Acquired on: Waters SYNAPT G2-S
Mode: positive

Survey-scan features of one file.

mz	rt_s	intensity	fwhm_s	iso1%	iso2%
328.8210	130	1.8e2	3	-	-
296.9014	130	1.4e2	3	-	-
166.0479	130	1.3e2	4	-	-
72.9362	131	5.4e2	13	-	-
84.9592	131	3.8e2	12	-	-
413.2613	131	2.2e2	2	-	-
137.9625	131	2.0e2	3	-	-
219.9347	131	1.5e2	8	-	-
246.8578	131	1.2e2	3	-	-
114.9656	131	9.9e1	6	-	-
241.8821	131	3.3e2	5	-	-
258.8828	131	1.8e2	14	-	-
95.9731	131	1.7e2	6	-	-
194.9330	131	1.4e2	11	-	-
170.9135	131	1.4e2	6	-	-
213.9203	131	7.3e1	4	-	-
268.9092	132	2.6e2	14	-	-
249.8712	132	1.2e2	5	-	-
473.1045	132	1.1e2	6	-	-
98.9724	132	1.0e2	5	-	-
173.0777	133	1.3e2	11	-	-
370.8148	133	6.9e1	3	-	-
191.9319	133	1.8e2	4	-	-
195.9104	133	1.0e3	18	-	-
201.9549	133	4.6e2	16	-	-
197.9015	133	2.4e2	8	-	-
201.8832	133	2.1e2	6	-	-
378.0216	133	1.3e2	2	-	-
197.9149	133	1.3e2	3	-	-
312.8436	133	9.3e1	3	-	-
237.0509	134	3.0e2	4	-	-
156.9605	134	4.7e2	26	-	-
247.8810	134	3.0e2	2	-	-
237.0484	134	2.0e2	5	-	-
141.9818	134	1.6e2	11	-	-
112.9661	134	1.1e2	16	-	-
457.1291	135	5.2e2	2	-	-
281.8421	135	3.6e2	3	-	-
236.9367	135	2.7e2	10	-	-
242.9800	135	1.5e2	8	-	-
318.8495	135	1.5e2	4	-	-
238.9276	135	8.1e1	3	-	-
474.1004	135	7.3e1	3	-	-
270.8889	135	3.4e2	8	-	-
288.8137	135	1.7e2	2	-	-
153.9095	135	1.5e2	2	-	-
173.9604	135	1.3e2	6	-	-
370.8118	135	1.2e2	6	-	-
382.8327	135	1.2e2	5	-	-
118.9189	136	3.6e2	2	-	-
201.8869	136	3.1e2	4	-	-
117.9336	136	3.0e2	8	-	-
202.8921	136	1.4e2	7	-	-
234.9079	136	1.2e2	8	-	-
247.8903	136	1.2e2	7	-	-
177.1278	136	1.1e2	10	-	-
170.0952	136	1.0e2	4	-	-
158.9489	136	1.0e2	3	-	-
150.9126	136	1.6e2	3	-	-
194.1050	136	9.8e1	5	-	-
94.9649	136	9.1e1	5	-	-
322.8668	136	8.8e1	11	-	-
104.0080	136	8.1e1	4	-	-
329.8346	136	6.6e1	3	-	-
137.9865	137	2.3e2	6	-	-
111.9676	137	1.7e2	18	-	-
346.1754	137	1.1e2	7	-	-
241.8821	137	2.3e2	5	-	-
236.8423	137	9.1e1	4	-	-
161.9685	137	7.8e1	8	-	-
141.9344	137	6.2e1	4	-	-
230.8884	139	1.6e2	10	-	-
262.8551	139	1.6e2	5	-	-
177.9594	139	1.1e2	5	-	-
269.8729	139	6.0e1	5	-	-
195.9288	139	1.5e2	10	-	-
168.9539	139	1.3e2	7	-	-
84.0807	139	1.3e2	5	-	-
182.9596	139	1.2e2	8	-	-
117.9581	139	8.4e1	6	-	-
328.8196	139	6.1e1	5	-	-
118.0853	140	3.5e2	4	-	-
191.9344	140	3.4e2	10	-	-
244.1529	140	3.4e2	3	-	-
258.8849	140	2.7e2	8	-	-
196.9094	140	2.2e2	7	-	-
353.0788	140	1.4e2	3	-	-
215.0131	140	1.2e2	6	-	-
177.9471	140	5.2e2	7	-	-
184.8835	140	2.2e2	4	-	-
219.8943	140	1.3e2	2	-	-
145.9298	140	1.2e2	5	-	-
193.9180	140	3.4e2	2	-	-
175.9173	140	3.0e2	7	-	-
104.0091	140	1.6e2	2	-	-
133.9250	140	7.1e1	2	-	-
158.0960	140	5.4e1	3	-	-
192.9303	141	2.2e2	3	-	-
187.1235	141	1.7e2	3	-	-
275.8750	141	1.7e2	3	-	-
172.8601	141	8.5e1	7	-	-
136.9208	141	1.0e3	30	-	-
331.8255	141	1.0e2	2	-	-
210.1109	141	8.7e1	3	-	-
389.0381	141	7.0e1	3	-	-
194.1163	142	4.7e2	5	-	-
293.8451	142	2.1e2	5	-	-
171.1472	142	2.0e2	18	-	-
138.9711	142	1.3e2	9	-	-
398.7689	142	1.2e2	5	-	-
145.9281	142	1.2e2	8	-	-
290.8562	142	8.8e1	8	-	-
275.1075	142	8.1e2	5	-	-
328.8255	142	2.1e2	5	-	-
154.9305	142	7.8e1	4	-	-
173.0779	143	2.3e2	4	-	-
272.8438	143	8.6e1	4	-	-
133.0649	143	6.7e1	4	-	-
151.0748	143	4.9e2	4	-	-
213.9218	143	1.6e2	3	-	-
219.0544	143	1.5e2	2	-	-
262.8545	143	1.0e2	2	-	-
195.1204	143	8.4e1	6	-	-
250.1899	144	3.5e2	3	-	-
149.0229	144	2.0e2	19	-	-
220.8736	144	1.8e2	2	-	-
71.9289	144	1.8e2	4	-	-
112.9662	144	1.3e2	3	-	-
277.8702	144	1.1e2	7	-	-
234.8943	144	1.9e2	3	-	-
234.8978	145	1.8e2	3	-	-
156.8887	145	1.0e2	13	-	-
213.8881	145	3.0e2	5	-	-
177.1246	145	1.2e2	2	-	-
389.8142	145	8.2e1	2	-	-
193.9066	145	6.0e1	4	-	-
198.0745	145	2.1e2	1	-	-
374.1055	145	4.7e2	3	-	-
169.9051	145	3.5e2	9	-	-
177.9568	145	1.7e2	2	-	-
170.9132	145	1.1e2	3	-	-
150.9125	146	1.7e2	1	-	-
258.8810	146	1.4e2	3	-	-
102.0124	146	1.2e2	3	-	-
293.8536	146	1.2e2	1	-	-
117.9583	146	7.1e1	3	-	-
137.9863	146	2.2e2	5	-	-
307.8580	146	1.5e2	2	-	-
191.9392	146	3.9e2	7	-	-
216.8862	146	1.4e2	3	-	-
293.8393	146	1.3e2	3	-	-
161.9685	146	9.8e1	2	-	-
230.8882	147	1.7e2	2	-	-
112.9652	147	9.9e1	3	-	-
279.8618	147	1.3e2	4	-	-
322.8675	147	1.2e2	3	-	-
124.9547	147	1.8e2	2	-	-
275.8730	147	8.4e1	2	-	-
272.8324	147	7.1e1	3	-	-
270.8977	148	1.6e2	2	-	-
98.9839	148	1.1e2	2	-	-
156.0758	148	9.9e1	4	-	-
282.8508	148	1.3e2	4	-	-
250.8989	148	7.9e1	3	-	-
130.9655	148	5.4e2	9	-	-
262.8523	148	1.0e2	4	-	-
179.9899	148	9.7e1	4	-	-
236.8520	148	9.4e1	3	-	-
173.8678	148	7.0e1	7	-	-
217.1016	149	1.0e2	4	-	-
115.9633	149	2.8e2	2	-	-
104.0077	149	1.9e2	3	-	-
236.8461	149	1.8e2	3	-	-
156.8890	149	1.6e2	7	-	-
217.8574	149	1.6e2	4	-	-
138.9728	149	9.1e1	4	-	-
126.9703	149	7.1e1	3	-	-
138.9498	149	5.8e1	3	-	-
152.9023	149	1.6e2	8	-	-
329.8334	149	1.6e2	3	-	-
353.0815	149	1.4e2	3	-	-
215.0133	149	9.5e1	4	-	-
281.8379	150	1.4e2	5	-	-
228.2303	150	7.5e1	3	-	-
117.9335	150	3.2e2	5	-	-
236.9358	150	1.9e2	3	-	-
413.2647	150	1.6e2	11	-	-
178.1210	150	1.5e2	7	-	-
192.1003	150	1.4e2	3	-	-
182.9608	150	1.3e2	4	-	-
310.8453	150	1.1e2	4	-	-
99.9681	150	1.9e2	2	-	-
333.1138	150	1.8e2	3	-	-
131.9286	150	1.3e2	2	-	-
140.9588	150	1.2e2	4	-	-
114.9640	150	1.2e2	5	-	-
334.8257	151	1.3e2	2	-	-
121.0278	151	1.0e2	2	-	-
94.9651	151	7.9e1	2	-	-
93.9743	151	7.6e1	3	-	-
